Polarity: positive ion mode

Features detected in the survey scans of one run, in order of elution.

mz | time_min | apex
301.241 | 6.33 | 8.2e1
613.109 | 6.33 | 3.7e1
895.179 | 6.33 | 1.5e1
257.222 | 6.33 | 3.5e1
344.190 | 6.34 | 2.4e1
457.084 | 6.35 | 5.9e1
447.197 | 6.37 | 4.1e1
128.956 | 6.37 | 3.9e1
881.102 | 6.38 | 2.4e1
659.049 | 6.38 | 1.6e1
255.202 | 6.39 | 7.5e1
866.232 | 6.39 | 2.9e1
725.143 | 6.39 | 2.8e1
1582.324 | 6.39 | 2.5e1
656.059 | 6.39 | 2.0e1
409.070 | 6.39 | 1.5e1
556.120 | 6.40 | 9.0e1
810.220 | 6.40 | 8.6e1
817.137 | 6.40 | 7.4e1
806.143 | 6.40 | 7.3e1
1574.359 | 6.40 | 7.3e1
281.214 | 6.40 | 6.3e1
600.297 | 6.40 | 4.1e1
844.152 | 6.40 | 3.3e1
417.055 | 6.40 | 2.8e1
745.152 | 6.40 | 1.9e1
806.133 | 6.41 | 4.3e1
417.549 | 6.41 | 1.8e1
141.964 | 6.44 | 3.6e1
145.936 | 6.44 | 1.6e1
102.019 | 6.44 | 1.6e1
130.970 | 6.46 | 7.2e1
321.166 | 6.46 | 3.3e1
166.085 | 6.48 | 4.2e1
112.019 | 6.51 | 2.7e1
110.021 | 6.51 | 2.1e1
102.015 | 6.52 | 1.7e1
113.968 | 6.54 | 6.4e1
111.988 | 6.55 | 2.0e1
128.956 | 6.60 | 5.9e1
801.238 | 6.60 | 4.5e1
316.219 | 6.60 | 1.5e1
567.274 | 6.61 | 6.5e1
800.221 | 6.61 | 5.5e1
271.195 | 6.61 | 4.1e1
513.258 | 6.61 | 2.5e1
111.986 | 6.61 | 2.5e1
764.348 | 6.62 | 5.4e1
550.274 | 6.62 | 5.2e1
729.316 | 6.62 | 4.8e1
301.243 | 6.62 | 4.2e1
102.018 | 6.64 | 1.9e1
130.011 | 6.65 | 1.9e1
169.977 | 6.65 | 1.8e1
110.024 | 6.71 | 1.8e1
159.114 | 6.73 | 1.6e1
158.001 | 6.74 | 3.3e1
139.984 | 6.74 | 1.7e1
102.020 | 6.75 | 2.1e1
186.954 | 6.77 | 4.3e1
128.956 | 6.79 | 5.9e1
112.965 | 6.80 | 1.7e1
145.936 | 6.80 | 1.6e1
877.180 | 6.83 | 2.2e1
130.970 | 6.85 | 6.5e1
169.977 | 6.85 | 1.8e1
141.964 | 6.86 | 4.4e1
154.993 | 6.88 | 1.6e1
599.142 | 6.89 | 2.4e1
285.157 | 6.95 | 2.2e1
790.181 | 6.96 | 1.5e1
115.967 | 6.97 | 2.0e1
141.964 | 6.99 | 3.6e1
821.163 | 6.99 | 3.1e1
158.003 | 7.02 | 3.6e1
877.178 | 7.02 | 2.9e1
130.008 | 7.04 | 1.8e1
839.167 | 7.04 | 2.4e1
428.002 | 7.07 | 1.8e1
330.061 | 7.08 | 4.1e1
715.010 | 7.08 | 3.5e1
429.979 | 7.08 | 2.9e1
426.001 | 7.08 | 2.3e1
115.969 | 7.09 | 1.8e1
113.967 | 7.09 | 6.6e1
186.956 | 7.09 | 4.2e1
158.000 | 7.09 | 3.8e1
112.018 | 7.10 | 2.4e1
110.023 | 7.10 | 1.9e1
141.960 | 7.11 | 3.7e1
139.986 | 7.12 | 1.5e1
301.060 | 7.13 | 7.4e1
360.257 | 7.14 | 4.9e1
365.123 | 7.15 | 7.0e1
213.143 | 7.15 | 5.5e1
709.324 | 7.15 | 5.2e1
267.062 | 7.15 | 4.6e1
133.103 | 7.15 | 3.2e1
424.136 | 7.15 | 3.1e1
603.382 | 7.15 | 7.4e1
716.316 | 7.15 | 7.1e1
367.168 | 7.15 | 6.8e1
708.323 | 7.15 | 6.6e1
159.120 | 7.15 | 6.3e1
487.311 | 7.15 | 6.2e1
585.379 | 7.15 | 6.0e1
360.263 | 7.15 | 5.9e1
235.163 | 7.15 | 5.8e1
1092.416 | 7.15 | 4.4e1
267.057 | 7.15 | 4.0e1
706.313 | 7.15 | 3.3e1
594.243 | 7.15 | 3.3e1
239.174 | 7.15 | 2.7e1
347.247 | 7.15 | 1.9e1
266.055 | 7.16 | 8.8e1
257.181 | 7.16 | 7.7e1
177.126 | 7.16 | 6.8e1
621.386 | 7.16 | 4.8e1
135.118 | 7.16 | 4.3e1
171.102 | 7.16 | 2.8e1
693.310 | 7.16 | 2.2e1
663.353 | 7.16 | 2.1e1
125.096 | 7.16 | 1.7e1
266.051 | 7.17 | 8.6e1
107.094 | 7.17 | 1.8e1
236.170 | 7.17 | 1.7e1
557.127 | 7.19 | 5.8e1
497.108 | 7.20 | 8.3e1
598.287 | 7.21 | 2.4e1
315.217 | 7.21 | 1.5e1
115.968 | 7.23 | 1.6e1
111.991 | 7.25 | 1.8e1
100.513 | 7.26 | 1.6e1
659.087 | 7.28 | 6.0e1
111.987 | 7.29 | 2.5e1
156.968 | 7.29 | 1.6e1
169.976 | 7.33 | 2.1e1
186.956 | 7.34 | 4.9e1
171.987 | 7.34 | 1.7e1
158.001 | 7.35 | 3.8e1
331.063 | 7.35 | 2.7e1
130.011 | 7.36 | 1.9e1
139.988 | 7.36 | 1.7e1
128.953 | 7.37 | 5.0e1
112.021 | 7.38 | 3.4e1
396.206 | 7.40 | 4.3e1
127.042 | 7.40 | 2.0e1
473.100 | 7.41 | 2.8e1
432.084 | 7.41 | 2.4e1
169.982 | 7.41 | 1.9e1
115.969 | 7.44 | 2.5e1
599.127 | 7.45 | 1.7e1
102.015 | 7.45 | 1.6e1
158.003 | 7.46 | 3.4e1
112.017 | 7.46 | 2.6e1
154.990 | 7.46 | 1.9e1
112.967 | 7.47 | 2.0e1
111.986 | 7.47 | 1.9e1
128.957 | 7.48 | 4.7e1
141.962 | 7.48 | 3.9e1
154.992 | 7.50 | 1.8e1
285.056 | 7.51 | 3.4e1
283.052 | 7.52 | 4.9e1
510.159 | 7.52 | 4.4e1
324.075 | 7.52 | 2.9e1
251.117 | 7.52 | 2.3e1
102.017 | 7.52 | 2.1e1
238.059 | 7.53 | 5.4e1
294.120 | 7.53 | 3.2e1
211.129 | 7.53 | 3.1e1
112.019 | 7.53 | 3.0e1
356.037 | 7.58 | 1.5e1
489.328 | 7.59 | 8.1e1
625.415 | 7.59 | 6.8e1
607.413 | 7.59 | 5.9e1
1097.469 | 7.59 | 5.6e1
171.102 | 7.59 | 4.9e1
596.266 | 7.59 | 4.4e1
389.146 | 7.59 | 4.1e1
723.357 | 7.59 | 3.6e1
1068.491 | 7.59 | 2.8e1
388.158 | 7.59 | 2.4e1
712.345 | 7.59 | 8.3e1
159.117 | 7.59 | 7.6e1
713.363 | 7.59 | 5.4e1
167.145 | 7.59 | 5.0e1
267.057 | 7.59 | 4.8e1
426.153 | 7.59 | 4.7e1
367.130 | 7.59 | 3.1e1
107.088 | 7.59 | 2.3e1
253.074 | 7.59 | 2.2e1
722.363 | 7.59 | 2.2e1
829.489 | 7.59 | 1.8e1
283.229 | 7.60 | 2.8e1
150.131 | 7.60 | 2.6e1
463.277 | 7.61 | 2.0e1
283.100 | 7.61 | 2.0e1
612.253 | 7.62 | 3.8e1
165.128 | 7.63 | 3.3e1
128.955 | 7.64 | 5.0e1
115.966 | 7.64 | 1.7e1
600.260 | 7.65 | 3.4e1
112.018 | 7.65 | 3.3e1
119.088 | 7.68 | 8.1e1
761.237 | 7.68 | 2.0e1
547.109 | 7.68 | 1.6e1
480.207 | 7.69 | 7.1e1
121.105 | 7.69 | 6.0e1
750.248 | 7.69 | 5.6e1
467.233 | 7.69 | 3.7e1
123.083 | 7.69 | 2.8e1
762.249 | 7.69 | 1.6e1
137.135 | 7.70 | 8.2e1
452.197 | 7.70 | 7.9e1
133.106 | 7.70 | 7.3e1
267.105 | 7.70 | 6.5e1
107.091 | 7.70 | 2.9e1
167.137 | 7.70 | 2.0e1
115.080 | 7.70 | 2.0e1
272.081 | 7.70 | 1.7e1
113.102 | 7.70 | 1.5e1
135.119 | 7.70 | 5.7e1
105.075 | 7.70 | 4.4e1
504.184 | 7.70 | 2.2e1
112.020 | 7.74 | 3.8e1
141.964 | 7.76 | 4.2e1
112.962 | 7.77 | 2.1e1
130.015 | 7.78 | 2.5e1
186.955 | 7.80 | 3.9e1
139.992 | 7.81 | 1.6e1
158.005 | 7.83 | 4.6e1
115.969 | 7.83 | 2.1e1
169.977 | 7.85 | 1.9e1
139.992 | 7.87 | 1.6e1
154.986 | 7.88 | 2.1e1
111.990 | 7.90 | 1.8e1
186.955 | 7.91 | 4.6e1
680.216 | 7.91 | 5.6e1
682.222 | 7.91 | 4.1e1
102.017 | 7.91 | 1.5e1
679.213 | 7.92 | 3.8e1
141.964 | 7.92 | 3.6e1
576.158 | 7.92 | 1.9e1
505.248 | 7.93 | 7.7e1
506.262 | 7.93 | 2.7e1
641.199 | 7.94 | 3.9e1
445.269 | 7.94 | 1.5e1
513.254 | 7.95 | 7.3e1
1222.454 | 7.95 | 3.3e1
630.334 | 7.95 | 2.6e1
552.286 | 7.95 | 2.1e1
127.045 | 7.95 | 1.8e1
485.258 | 7.96 | 5.2e1
605.247 | 7.96 | 3.0e1
1186.574 | 7.96 | 2.4e1
1191.516 | 7.96 | 2.1e1
547.253 | 7.97 | 7.4e1
299.223 | 7.97 | 6.3e1
159.961 | 7.97 | 2.0e1
636.184 | 7.97 | 4.8e1
565.266 | 7.97 | 4.3e1
529.241 | 7.97 | 3.9e1
130.013 | 7.98 | 2.4e1
100.514 | 8.01 | 1.9e1
130.970 | 8.05 | 6.3e1
128.955 | 8.10 | 5.6e1
186.955 | 8.10 | 4.4e1
139.994 | 8.14 | 1.9e1
111.986 | 8.15 | 1.9e1
141.960 | 8.16 | 3.8e1
149.023 | 8.16 | 2.5e1
111.989 | 8.16 | 1.7e1
186.955 | 8.18 | 4.5e1
112.958 | 8.18 | 1.6e1
102.019 | 8.19 | 1.8e1
115.969 | 8.22 | 2.3e1
112.962 | 8.25 | 1.9e1
141.960 | 8.26 | 4.2e1
158.004 | 8.28 | 3.3e1
228.192 | 8.29 | 6.4e1
182.973 | 8.30 | 1.8e1
154.990 | 8.30 | 1.7e1
128.958 | 8.31 | 4.7e1
111.987 | 8.33 | 2.6e1
169.978 | 8.33 | 1.8e1
193.156 | 8.33 | 1.5e1
110.022 | 8.34 | 2.6e1
600.282 | 8.42 | 2.4e1
467.244 | 8.42 | 2.2e1
186.959 | 8.43 | 4.1e1
159.967 | 8.46 | 1.6e1
324.213 | 8.47 | 1.6e1
265.101 | 8.52 | 2.9e1
154.994 | 8.52 | 2.0e1
141.965 | 8.57 | 4.5e1
100.513 | 8.57 | 2.1e1
497.267 | 8.57 | 1.8e1
130.015 | 8.59 | 1.6e1
115.971 | 8.60 | 2.1e1
158.004 | 8.61 | 3.9e1
271.262 | 8.65 | 2.3e1
186.955 | 8.68 | 4.1e1
467.240 | 8.68 | 2.5e1
111.523 | 8.68 | 1.9e1
141.963 | 8.69 | 3.4e1
154.985 | 8.70 | 1.6e1
449.244 | 8.72 | 2.0e1
449.233 | 8.74 | 1.6e1
184.987 | 8.74 | 1.6e1
274.261 | 8.77 | 2.4e1
111.524 | 8.77 | 1.6e1
467.242 | 8.79 | 2.6e1
111.986 | 8.79 | 1.9e1
130.014 | 8.80 | 1.7e1
115.967 | 8.80 | 1.6e1
110.022 | 8.87 | 2.8e1
139.991 | 8.87 | 2.4e1
182.983 | 8.87 | 1.9e1
171.995 | 8.88 | 1.9e1
158.004 | 8.89 | 3.4e1
141.965 | 8.89 | 3.1e1
102.019 | 8.91 | 1.6e1
111.989 | 8.92 | 2.3e1
159.968 | 8.92 | 1.6e1
130.969 | 8.93 | 5.4e1
141.962 | 8.96 | 4.8e1
130.012 | 8.96 | 2.4e1
100.513 | 8.96 | 2.1e1
110.025 | 8.96 | 2.1e1
186.959 | 8.97 | 4.2e1
139.990 | 8.97 | 2.6e1
467.258 | 8.97 | 2.3e1
279.222 | 8.99 | 2.3e1
115.971 | 8.99 | 1.6e1
128.955 | 9.00 | 5.1e1
182.973 | 9.00 | 1.6e1
143.961 | 9.03 | 1.9e1
141.957 | 9.04 | 2.9e1
154.991 | 9.04 | 2.1e1
419.202 | 9.08 | 5.3e1
119.057 | 9.08 | 1.7e1
796.274 | 9.09 | 8.4e1
425.111 | 9.10 | 7.2e1
100.516 | 9.10 | 2.1e1
263.087 | 9.10 | 2.0e1
129.055 | 9.10 | 2.0e1
281.094 | 9.11 | 7.1e1
826.209 | 9.11 | 5.7e1
323.028 | 9.11 | 1.5e1
486.070 | 9.12 | 7.5e1
369.151 | 9.12 | 7.1e1
797.272 | 9.12 | 5.2e1
488.231 | 9.12 | 4.7e1
812.236 | 9.12 | 1.8e1
119.051 | 9.12 | 1.8e1
129.058 | 9.12 | 1.8e1
487.077 | 9.12 | 4.4e1
792.324 | 9.12 | 3.1e1
471.218 | 9.12 | 2.6e1
102.092 | 9.12 | 1.5e1
127.041 | 9.13 | 1.7e1
282.099 | 9.13 | 1.6e1
281.090 | 9.14 | 6.2e1
186.952 | 9.14 | 3.2e1
139.993 | 9.16 | 1.6e1
111.987 | 9.17 | 1.5e1
288.278 | 9.18 | 6.4e1
158.002 | 9.18 | 3.3e1
128.957 | 9.19 | 3.8e1
115.967 | 9.19 | 2.1e1
391.253 | 9.19 | 1.5e1
130.971 | 9.20 | 4.6e1
143.958 | 9.23 | 1.7e1
277.172 | 9.23 | 2.4e1
141.965 | 9.25 | 4.5e1
139.990 | 9.26 | 2.5e1
130.008 | 9.26 | 1.5e1
110.022 | 9.27 | 3.0e1
141.963 | 9.34 | 4.2e1
100.513 | 9.35 | 2.5e1
139.995 | 9.36 | 2.8e1
154.987 | 9.37 | 1.6e1
130.968 | 9.38 | 4.5e1
128.954 | 9.39 | 4.5e1
111.987 | 9.41 | 2.1e1
111.525 | 9.41 | 1.5e1
228.267 | 9.43 | 3.2e1
141.963 | 9.47 | 4.3e1
186.956 | 9.47 | 4.1e1
115.966 | 9.47 | 1.7e1
100.515 | 9.49 | 2.0e1
139.994 | 9.49 | 2.0e1
158.007 | 9.50 | 3.1e1
158.004 | 9.54 | 3.4e1
130.012 | 9.60 | 2.0e1
111.523 | 9.62 | 1.7e1
100.510 | 9.64 | 1.8e1
143.966 | 9.64 | 1.7e1
194.111 | 9.66 | 2.1e1
113.968 | 9.67 | 5.6e1
